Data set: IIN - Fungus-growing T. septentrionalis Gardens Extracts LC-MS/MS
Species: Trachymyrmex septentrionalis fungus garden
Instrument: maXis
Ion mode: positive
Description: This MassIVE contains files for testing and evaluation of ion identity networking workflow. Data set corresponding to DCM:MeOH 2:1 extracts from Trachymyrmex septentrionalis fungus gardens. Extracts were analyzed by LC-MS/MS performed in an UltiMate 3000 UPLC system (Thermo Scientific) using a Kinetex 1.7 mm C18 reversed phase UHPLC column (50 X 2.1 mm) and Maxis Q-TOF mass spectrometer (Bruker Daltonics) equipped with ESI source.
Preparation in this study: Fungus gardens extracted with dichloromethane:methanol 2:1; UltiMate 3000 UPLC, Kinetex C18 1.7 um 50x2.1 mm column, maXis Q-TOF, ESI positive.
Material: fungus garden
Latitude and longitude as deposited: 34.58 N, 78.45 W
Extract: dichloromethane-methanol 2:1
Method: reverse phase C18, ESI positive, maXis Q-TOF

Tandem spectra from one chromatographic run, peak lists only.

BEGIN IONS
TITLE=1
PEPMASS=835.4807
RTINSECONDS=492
835.4813 100
575.5048 10
573.4904 5
121.1040 5
778.4746 4
283.0204 4
120.0945 4
576.5130 4
375.2305 4
548.1624 4
261.2322 3
411.2102 3
295.1985 3
492.1399 3
643.3376 3
699.3194 3
283.1644 3
262.2260 3
803.4194 3
777.3762 3
412.3447 3
262.9930 3
112.1183 3
308.1511 3
154.0865 3
474.1280 3
149.0179 3
502.3262 3
END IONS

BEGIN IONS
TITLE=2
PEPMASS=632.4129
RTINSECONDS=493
632.4134 100
572.3930 27
573.4031 24
460.2800 23
308.1465 19
266.1359 15
288.1208 15
244.1343 14
211.0706 13
293.1751 13
569.4879 11
272.1266 11
225.1588 11
258.2148 11
145.0660 10
290.1325 10
199.0961 10
251.0938 10
462.2785 9
232.1371 9
361.2118 9
309.1429 9
187.0779 9
326.9951 9
294.1719 8
231.2180 8
187.1216 8
216.1356 8
END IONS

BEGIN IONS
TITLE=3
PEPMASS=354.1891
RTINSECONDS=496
354.1894 100
228.0481 40
118.0773 10
150.0702 7
268.0789 7
105.0690 6
103.0510 5
230.0540 4
285.2639 4
111.1145 4
99.0622 4
269.0879 4
279.1093 4
107.1129 3
101.0547 3
165.9753 3
197.0827 3
263.1149 3
129.1048 3
206.1194 3
208.2079 3
184.9948 3
243.2108 3
117.9860 3
249.2588 2
227.9375 2
254.0605 2
149.0951 2
END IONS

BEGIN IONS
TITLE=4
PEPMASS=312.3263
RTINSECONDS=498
312.3300 100
256.2648 39
200.1979 30
95.0833 15
310.3073 15
213.1171 12
130.1279 12
111.0036 10
152.1348 9
186.1788 9
142.1137 8
128.0603 8
138.1234 8
257.2587 7
170.9946 7
130.1574 6
229.2409 5
117.0723 5
END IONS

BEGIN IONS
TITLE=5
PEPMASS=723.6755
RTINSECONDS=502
386.3442 100
387.3461 36
338.3432 10
184.0677 7
663.4964 6
388.3494 6
339.3432 6
721.4349 5
379.2243 5
600.5015 5
135.1161 4
550.4823 4
324.1975 4
270.1528 4
577.5225 4
535.3982 3
295.1640 3
277.1575 3
269.1757 3
184.1323 3
432.3424 3
386.2913 3
233.1130 3
279.1213 3
377.3028 3
244.9865 3
389.2112 3
280.1927 3
END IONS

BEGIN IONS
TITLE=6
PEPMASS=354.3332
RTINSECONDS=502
352.3599 100
109.1029 65
99.0612 50
95.0842 41
199.9646 37
156.1418 35
212.2076 29
117.0723 26
137.1317 25
97.1063 24
166.9943 23
117.0938 21
263.1019 21
267.2657 21
269.2782 19
109.0781 18
281.8861 18
133.0991 18
270.2845 18
124.1282 17
268.1345 17
215.1823 16
184.1835 16
352.4113 16
96.0726 15
200.9627 14
132.0945 14
167.9731 14
END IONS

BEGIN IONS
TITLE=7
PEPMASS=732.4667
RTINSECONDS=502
732.4636 100
184.0759 31
672.4520 27
729.0023 18
306.1751 17
729.4983 15
730.4637 10
270.1560 10
589.5287 10
673.4657 9
613.4406 8
674.4183 7
165.0919 7
137.0962 7
370.1826 7
226.1315 6
98.0704 6
245.1035 6
122.0797 6
135.0820 6
366.2007 6
587.4880 5
500.2944 5
590.5079 5
259.1294 5
551.4293 5
209.1192 5
620.3209 5
END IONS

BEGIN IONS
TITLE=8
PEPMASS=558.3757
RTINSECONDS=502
388.2441 100
500.3690 76
254.1373 74
236.1255 68
448.2650 66
190.1246 56
558.3778 49
305.1722 47
163.1156 31
446.2515 30
334.1149 25
218.1218 23
180.1382 20
501.3582 19
164.1206 18
206.1338 16
389.2484 15
177.0872 15
234.1146 15
278.2436 14
197.0847 14
193.1184 13
449.2635 13
162.1288 12
299.1494 12
274.0986 11
303.1599 11
165.1065 11
END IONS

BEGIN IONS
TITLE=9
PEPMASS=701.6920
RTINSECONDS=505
364.3527 100
338.3371 97
365.3558 26
339.3403 21
256.2610 14
257.2617 4
340.3453 4
282.2744 4
184.0729 3
366.3622 3
END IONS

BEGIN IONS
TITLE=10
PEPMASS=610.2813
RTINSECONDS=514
295.2060 100
610.2828 18
296.2115 18
356.1162 10
189.1289 8
281.1541 8
217.1584 7
607.4414 7
297.2117 6
276.1577 5
259.1548 5
443.3067 5
190.1270 4
555.2253 4
554.2230 4
323.1735 4
147.0780 3
258.1464 3
337.1854 2
494.3123 2
357.1183 2
217.1218 2
249.1295 2
235.1380 2
282.1617 2
105.0665 2
387.2278 2
277.1640 2
END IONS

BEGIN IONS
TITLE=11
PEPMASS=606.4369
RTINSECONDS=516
276.1594 100
258.1501 57
217.1210 46
235.1329 35
434.2931 30
336.1789 26
336.2082 25
322.1891 19
209.1355 18
322.1548 18
323.1823 17
364.1660 16
217.1487 16
95.0772 16
305.1649 15
149.0929 14
383.1768 14
295.1916 14
230.1557 14
294.1949 14
435.3104 14
337.1846 13
496.1048 12
259.1562 11
374.1401 11
436.2884 11
494.3113 11
190.1129 11
END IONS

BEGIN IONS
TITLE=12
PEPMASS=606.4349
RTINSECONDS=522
322.1612 100
276.1559 46
304.1536 34
434.2890 19
323.1629 19
217.1237 11
546.4120 9
435.2882 9
192.0625 8
216.1408 8
258.1490 8
416.2797 8
388.2777 7
277.1635 6
263.1300 6
190.1282 6
235.1350 6
245.1188 5
175.1090 5
176.1054 5
604.4160 4
262.1448 4
190.0864 4
133.1011 4
547.4177 4
279.1973 4
148.0809 4
389.2637 4
END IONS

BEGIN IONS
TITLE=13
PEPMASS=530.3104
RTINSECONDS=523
530.3127 100
474.2494 43
247.2040 42
475.2439 37
231.1729 28
173.1345 26
167.9923 23
174.1342 23
248.2057 22
365.2776 21
361.3441 18
131.0837 17
223.1056 17
131.0588 16
191.1428 16
325.1913 15
135.8523 15
528.4927 15
451.7719 13
152.0161 13
171.1111 13
328.8204 12
147.0431 12
363.1759 11
211.0226 11
449.2457 11
112.0142 11
357.1286 11
END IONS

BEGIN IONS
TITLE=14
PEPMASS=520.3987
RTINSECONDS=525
250.1430 100
520.4003 41
191.1066 30
251.1490 24
296.1503 23
278.1368 23
408.2722 18
149.0967 16
209.1158 12
232.1341 9
121.0995 5
208.1360 5
188.1053 5
192.1090 5
181.1231 5
135.1131 4
208.0585 4
164.1212 4
173.0972 4
260.9899 3
210.1216 3
163.1083 3
190.1212 3
167.9894 3
163.0765 3
252.1384 3
168.9908 3
147.0777 3
END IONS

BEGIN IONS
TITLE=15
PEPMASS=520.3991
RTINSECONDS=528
250.1436 100
278.1364 30
520.3938 24
190.1248 20
191.1088 18
209.1141 18
296.1436 15
208.1334 14
408.2793 13
251.1529 11
284.2905 10
232.1398 8
237.1060 8
251.0481 8
297.1492 7
153.0509 7
107.0835 6
236.1281 6
518.3642 6
225.0450 6
279.1409 6
192.1122 6
332.2027 6
123.1188 6
153.0964 5
466.3545 5
189.0836 5
149.1002 5
END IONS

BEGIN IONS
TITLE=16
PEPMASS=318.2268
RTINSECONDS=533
318.2239 100
147.0796 12
257.1111 12
178.1208 11
147.0417 11
96.1024 10
221.1168 9
237.8677 8
200.1515 7
310.2160 7
251.1482 7
217.0954 6
299.0817 4
END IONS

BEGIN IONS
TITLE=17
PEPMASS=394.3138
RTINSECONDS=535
137.0422 100
392.3905 56
199.9659 20
135.0249 18
153.0359 11
275.2729 11
310.3080 9
123.0262 9
107.0522 8
97.1029 7
165.0728 6
293.2888 6
217.1668 6
196.1742 6
138.0525 5
111.1182 5
163.1515 5
156.1489 5
198.1877 5
167.9948 5
336.2835 5
128.1070 5
188.1510 5
100.0687 4
112.1211 4
305.2474 4
111.0827 4
140.1169 4
END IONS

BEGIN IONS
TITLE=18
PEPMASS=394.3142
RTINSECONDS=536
392.3864 100
137.0426 45
198.1855 13
130.1589 13
199.9688 13
310.3108 12
212.1991 12
165.9762 10
149.1347 10
156.1370 9
95.0843 9
293.2910 8
97.0664 7
226.2181 7
142.1218 7
275.2790 7
238.2160 6
97.0939 6
166.9853 6
240.2328 6
105.0740 5
109.1032 5
104.0632 5
143.1346 5
135.0326 5
268.2686 5
165.0756 5
139.0354 5
END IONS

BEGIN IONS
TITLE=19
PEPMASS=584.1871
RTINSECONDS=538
163.0330 100
417.2008 51
558.0139 35
418.2094 19
245.1102 17
335.1145 11
127.0392 10
110.0949 10
559.0468 10
150.0988 9
307.1167 9
537.3164 9
165.0334 9
558.0687 9
423.1284 9
164.0282 9
213.1104 8
346.3262 8
311.3181 8
117.0807 8
197.1074 8
282.1906 8
566.4612 8
581.3839 8
282.2775 8
380.3166 7
212.1413 7
450.8744 7
END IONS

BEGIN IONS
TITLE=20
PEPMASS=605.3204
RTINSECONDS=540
170.9674 100
181.0414 79
603.4172 24
213.0175 18
163.1500 16
177.0855 10
163.0345 10
285.2577 10
159.1310 8
212.9386 8
164.0392 8
193.1131 8
490.3011 8
602.4548 8
143.1056 8
381.2615 8
182.0458 8
155.1044 7
218.1294 7
477.2953 7
257.2327 7
602.3862 7
193.1349 7
285.1570 7
434.2831 7
370.2650 6
455.3008 6
491.3193 6
END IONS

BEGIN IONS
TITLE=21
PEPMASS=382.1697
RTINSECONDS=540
199.9652 100
298.3087 54
165.9754 23
166.9843 21
299.3116 14
201.9612 13
380.3881 13
284.2899 11
200.9671 10
300.3143 2
285.2933 2
END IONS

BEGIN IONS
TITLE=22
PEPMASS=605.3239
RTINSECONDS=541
170.9704 100
181.0464 67
213.0246 16
130.9397 14
603.4669 12
171.9633 10
157.0667 8
194.9354 8
123.0869 8
107.0458 7
255.0370 7
171.9810 7
172.9668 7
201.0595 6
223.1227 6
586.5565 6
591.3446 6
98.9815 6
240.1608 6
523.4006 6
119.0440 5
289.0876 5
529.3562 5
299.2812 5
182.0510 5
234.1430 5
436.3507 5
204.0989 5
END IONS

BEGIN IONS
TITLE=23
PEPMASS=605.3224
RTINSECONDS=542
170.9706 100
213.0139 45
181.0461 38
340.0823 19
107.0490 19
398.1295 17
173.0946 17
396.1383 17
603.3998 16
397.1736 15
207.0947 14
397.1315 14
602.3163 13
602.4318 12
95.0850 11
298.1202 11
277.2093 11
337.2338 11
281.1481 11
491.3191 10
210.1231 10
358.1161 9
239.1318 9
258.1701 8
546.2441 8
207.9783 8
187.1090 8
380.2823 8
END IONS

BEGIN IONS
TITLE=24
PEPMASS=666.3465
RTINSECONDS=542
351.2642 100
666.3397 41
356.1153 27
352.2721 17
499.3520 11
191.1430 9
273.2183 9
310.1420 9
664.4799 9
247.1991 8
282.2724 8
441.2256 8
622.0283 8
299.3000 7
356.0778 7
280.1964 7
662.4328 7
217.1580 7
604.4896 6
664.4266 6
145.0960 6
283.1642 6
541.3268 6
177.0519 6
351.2106 5
414.1644 5
452.3216 5
309.1348 5
END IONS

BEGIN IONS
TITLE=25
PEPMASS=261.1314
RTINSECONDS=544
261.1310 100
147.0810 16
138.0757 11
179.0198 11
217.1247 8
241.1339 7
203.0157 6
END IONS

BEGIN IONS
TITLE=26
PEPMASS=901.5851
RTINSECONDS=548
901.5861 100
645.3546 6
631.3260 5
659.3582 5
842.5813 4
305.9778 3
625.2615 2
307.0024 2
538.2577 2
646.3526 2
563.4894 2
607.2433 2
538.5001 2
565.2394 2
857.5656 1
899.6107 1
127.0398 1
581.2869 1
219.1790 1
386.1573 1
404.1828 1
843.5953 1
615.5194 1
886.5469 1
731.6074 1
897.9799 1
513.3212 1
673.3781 1
END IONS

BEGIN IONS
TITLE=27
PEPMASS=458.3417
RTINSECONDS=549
220.1129 100
375.2479 12
123.0792 8
151.0301 8
221.1175 7
167.9977 7
153.0307 6
399.7871 6
218.0992 6
219.0444 6
219.8762 6
284.1586 6
189.9363 5
168.9962 5
205.1271 5
183.0350 5
314.2803 4
142.0650 4
171.0183 4
151.1526 4
292.2137 4
362.8051 3
273.1415 3
456.4613 3
408.4527 2
149.1328 2
END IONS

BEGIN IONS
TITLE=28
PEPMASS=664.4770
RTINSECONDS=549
664.4773 100
552.3543 57
440.2309 27
278.1354 26
353.0943 21
457.1643 20
551.3358 17
109.1003 17
318.1852 16
105.0643 15
396.2379 15
492.3252 14
175.1173 14
622.0297 14
370.1395 14
324.1651 13
661.4625 13
136.1094 13
563.5259 13
115.0864 12
201.1325 12
290.2061 12
623.4717 12
216.1321 11
661.3435 11
510.3664 11
509.4491 11
193.1287 11
END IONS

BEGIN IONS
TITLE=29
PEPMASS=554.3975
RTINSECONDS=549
554.4030 100
191.1448 55
472.3227 18
473.3256 14
537.4910 14
192.1472 12
285.2313 10
551.6490 8
399.3159 7
314.1205 7
473.4802 6
539.4410 6
178.1640 6
191.1157 6
157.0785 6
273.1244 5
291.2491 5
389.0891 5
109.0987 5
161.0984 5
234.1047 5
413.2803 5
283.3011 5
251.0436 5
313.2158 5
372.0709 5
313.2766 5
213.1649 5
END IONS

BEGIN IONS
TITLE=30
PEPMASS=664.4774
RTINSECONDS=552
303.2353 100
664.4796 90
380.2173 50
552.3511 44
123.1196 40
257.2290 39
258.2307 37
492.3239 32
372.2620 25
175.1452 23
203.0994 22
304.2386 22
604.4539 22
105.0718 21
553.3955 21
553.3536 20
346.2704 19
259.2116 18
324.1451 18
123.0413 18
136.1102 18
188.1558 17
334.2063 17
261.1408 17
262.2508 17
347.1824 17
133.0979 17
431.1552 17
END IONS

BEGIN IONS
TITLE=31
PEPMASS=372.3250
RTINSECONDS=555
372.3239 100
290.2483 47
291.2427 19
370.3111 18
370.2517 13
233.0492 12
163.0388 11
119.0831 11
107.0884 10
290.2922 9
267.0079 9
262.0681 8
370.3738 8
263.1363 8
124.0224 7
369.4063 7
175.1503 7
370.4024 7
292.2589 7
325.3112 7
274.2172 6
271.0898 6
287.0049 5
201.9519 4
314.3278 3
258.1286 3
END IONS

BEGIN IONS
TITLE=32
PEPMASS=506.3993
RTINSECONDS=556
506.3990 100
424.3236 16
251.0453 7
247.2062 4
425.3222 4
167.9893 4
426.3275 4
150.0554 3
95.0736 3
159.1210 3
504.2886 3
504.3852 3
172.1186 3
205.1570 3
134.1033 3
349.2085 3
252.2653 2
282.2757 2
326.9821 2
424.2805 2
450.3193 2
297.2666 2
373.3234 2
393.2647 2
203.1810 2
387.1392 2
341.0454 2
380.3945 2
END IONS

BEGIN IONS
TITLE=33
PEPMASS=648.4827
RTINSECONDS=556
286.1468 100
378.2296 98
304.1548 58
190.1215 52
245.1147 48
322.1703 47
406.2249 28
350.1537 27
462.2911 27
536.3571 25
237.0804 24
226.1210 19
463.2909 17
189.1271 17
177.0907 17
258.1534 17
217.1255 16
193.1156 16
490.3202 16
323.1720 15
242.1257 15
276.1665 14
109.0582 13
149.0582 13
305.1586 13
188.0979 13
365.1167 12
591.4562 12
END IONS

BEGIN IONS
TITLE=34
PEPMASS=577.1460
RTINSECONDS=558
410.1629 100
187.1122 91
243.1742 46
411.1621 32
354.1011 21
577.1466 18
261.1335 16
215.1764 16
382.1706 13
244.1780 12
165.9779 11
188.1172 10
412.1614 9
201.1631 7
216.1843 7
229.1599 6
355.0962 5
159.0841 5
159.1124 5
413.1651 5
410.1022 4
298.0376 3
200.1563 3
243.1354 3
575.4276 3
262.1297 3
183.0204 3
203.1423 2
END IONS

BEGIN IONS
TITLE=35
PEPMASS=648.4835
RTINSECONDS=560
304.1557 100
286.1433 85
245.1223 62
190.1226 56
490.3510 50
211.0653 41
322.1664 36
434.2885 29
263.1324 29
217.1185 27
536.3608 26
587.4346 26
226.1008 24
350.1575 23
258.1825 21
537.3576 21
264.1401 20
416.2830 20
286.2072 18
645.4547 18
360.2152 18
183.0295 17
435.2896 17
175.0519 16
189.1494 16
282.2627 16
266.0429 16
357.2325 15
END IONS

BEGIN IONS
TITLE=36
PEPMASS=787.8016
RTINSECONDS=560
394.4000 100
395.4021 28
184.0727 15
312.3221 5
END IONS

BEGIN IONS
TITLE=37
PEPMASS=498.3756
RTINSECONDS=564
207.1207 100
129.0720 41
241.1057 29
137.0432 23
208.1279 11
179.0827 9
224.1362 8
128.0640 8
115.0575 7
105.0412 7
199.9815 6
163.0571 6
148.0857 6
138.0456 6
175.1187 6
121.0675 5
254.2716 5
195.1031 5
242.1083 5
175.0140 5
209.1221 4
167.9999 4
153.0393 4
159.0816 4
481.2839 4
269.2850 4
244.9122 4
495.4591 4
END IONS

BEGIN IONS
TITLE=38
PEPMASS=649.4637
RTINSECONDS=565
649.4705 100
213.0776 77
647.4598 43
589.4519 27
477.3217 19
589.4124 15
537.3412 14
590.4570 14
214.0820 13
425.2220 13
365.1891 11
215.0468 10
535.3370 10
465.2924 10
538.3477 10
305.1785 9
535.2901 9
304.1621 8
294.1345 8
536.3467 7
350.1624 7
208.1310 7
241.1712 6
203.0956 6
295.1513 6
167.0733 6
304.1844 6
192.1481 6
END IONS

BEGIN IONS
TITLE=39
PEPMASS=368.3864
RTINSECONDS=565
284.2941 100
366.3683 21
285.2962 16
130.1611 15
312.3387 13
312.3172 11
162.0392 9
256.2712 8
312.2861 7
139.0638 7
100.0758 6
366.2880 5
269.1113 5
158.1582 5
199.9173 5
225.0868 5
121.1042 5
260.1485 5
172.1732 5
286.3150 4
313.3355 4
366.1301 4
176.0650 4
173.1786 4
338.2064 4
186.1864 4
285.2541 4
199.9713 4
END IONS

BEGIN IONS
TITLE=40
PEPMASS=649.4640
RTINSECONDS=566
647.4521 100
649.4636 99
213.0746 60
589.4374 47
535.3278 33
214.0772 24
477.3076 19
195.0636 19
423.2005 14
215.0508 12
590.4218 12
343.1916 11
425.2106 11
263.1982 11
231.0800 11
123.1158 10
590.4548 10
363.1908 10
590.0912 10
536.3273 10
250.1414 10
366.2218 10
528.2505 10
304.1575 9
538.3474 9
617.4344 9
192.1443 9
646.4184 9
END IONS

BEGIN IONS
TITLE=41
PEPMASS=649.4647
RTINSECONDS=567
647.4453 100
649.4656 61
535.3246 39
475.2989 27
211.0589 26
213.0791 15
587.4465 12
215.0530 12
587.4209 12
474.2920 12
536.3297 11
590.4308 11
250.1468 10
208.1281 10
214.0812 9
229.0674 9
589.4489 9
149.0608 9
227.1386 9
287.1107 9
423.2074 8
305.1724 8
609.4133 8
588.4556 8
230.0912 7
294.1438 7
212.2003 7
311.0638 7
END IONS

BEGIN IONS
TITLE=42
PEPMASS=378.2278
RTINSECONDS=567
167.9956 100
169.9928 18
231.1581 12
298.3080 11
264.1334 9
170.1526 7
269.1113 7
168.9940 6
168.0306 5
282.1417 4
238.1508 4
END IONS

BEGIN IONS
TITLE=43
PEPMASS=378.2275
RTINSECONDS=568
167.9934 100
169.9902 11
168.9933 6
298.3136 5
135.0152 5
197.0565 4
184.0843 4
361.0911 4
167.9651 4
332.1801 3
238.0696 3
296.1383 3
END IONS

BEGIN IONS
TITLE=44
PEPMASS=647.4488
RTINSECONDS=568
647.4469 100
211.0645 47
535.3232 36
322.1651 29
536.3309 25
475.3127 22
474.2928 17
213.0753 15
313.1766 14
363.1717 14
587.4294 13
588.4258 12
423.1983 12
148.1032 12
644.6224 11
231.0767 11
110.0568 11
139.1042 10
209.1251 10
587.4586 10
644.4871 10
249.0683 10
645.5588 10
273.0400 10
516.3230 10
165.0573 9
325.2200 9
137.0992 9
END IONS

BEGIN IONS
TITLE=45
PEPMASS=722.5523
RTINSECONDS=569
251.0937 100
308.1512 97
262.1428 69
290.1370 60
244.1318 50
309.1492 32
272.1385 26
622.5178 19
266.1338 19
235.1306 17
308.1131 16
161.0606 14
216.1458 13
291.1333 13
280.1520 13
719.5447 13
719.4706 13
601.5032 13
174.1262 13
246.1140 12
190.1322 12
299.2517 12
288.1243 12
403.0640 12
295.2415 12
705.6608 11
312.1154 11
327.2346 11
END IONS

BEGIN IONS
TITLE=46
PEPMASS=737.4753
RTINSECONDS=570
737.4736 100
575.4296 7
735.4572 4
95.0815 4
155.0095 3
308.1482 3
575.4894 2
263.2409 2
162.9701 2
148.1311 2
566.9106 2
133.9799 2
337.2708 2
718.0593 2
733.6005 2
297.1365 2
429.3074 2
115.1174 2
208.1187 2
337.2391 2
185.1328 2
262.2028 2
600.6581 2
326.1397 2
185.0842 2
463.3072 2
511.1711 2
267.1476 2
END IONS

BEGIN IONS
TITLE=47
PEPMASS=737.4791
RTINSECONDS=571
737.4795 100
308.1492 23
290.1448 18
575.4366 17
219.1795 10
363.1972 9
263.1232 9
217.1227 9
244.1318 9
391.2926 8
345.1814 8
172.1169 8
140.1157 8
735.4956 8
308.0808 7
177.0930 7
382.2523 7
264.2532 7
327.0756 7
734.5280 6
567.1775 6
203.0256 6
275.2849 6
306.2808 6
344.9800 6
213.0012 6
240.2730 6
407.2420 6
END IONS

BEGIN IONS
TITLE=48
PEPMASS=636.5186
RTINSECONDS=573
264.1216 100
190.1221 54
262.1070 47
218.1137 46
163.1107 42
192.1410 36
220.0976 33
236.1262 31
579.3589 30
265.1255 27
168.1044 26
327.0739 21
453.2350 20
282.1341 16
220.1252 14
193.1300 13
150.0935 13
191.1282 13
636.5110 11
221.0943 11
238.1535 11
237.1284 10
280.1132 10
107.0891 9
619.4988 9
125.0981 9
309.3031 8
204.1014 8
END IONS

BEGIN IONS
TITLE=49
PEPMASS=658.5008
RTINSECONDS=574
658.5021 100
546.3716 21
547.3851 11
434.2555 5
544.3516 4
548.3773 3
416.2397 3
432.2425 3
546.3023 3
125.0829 2
223.0419 2
322.1185 2
191.1455 2
602.4421 2
545.3496 2
656.4991 2
435.2576 1
213.1233 1
310.1002 1
547.4628 1
371.2669 1
286.0007 1
287.0867 1
322.0570 1
435.3015 1
237.1345 1
546.4463 1
561.4819 1
END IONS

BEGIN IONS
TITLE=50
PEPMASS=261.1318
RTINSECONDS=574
261.1317 100
186.0520 10
133.9766 6
202.0352 5
203.0565 5
END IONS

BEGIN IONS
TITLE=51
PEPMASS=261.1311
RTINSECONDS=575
261.1288 100
177.0925 11
190.8780 9
178.1277 9
197.8580 7
157.1090 3
END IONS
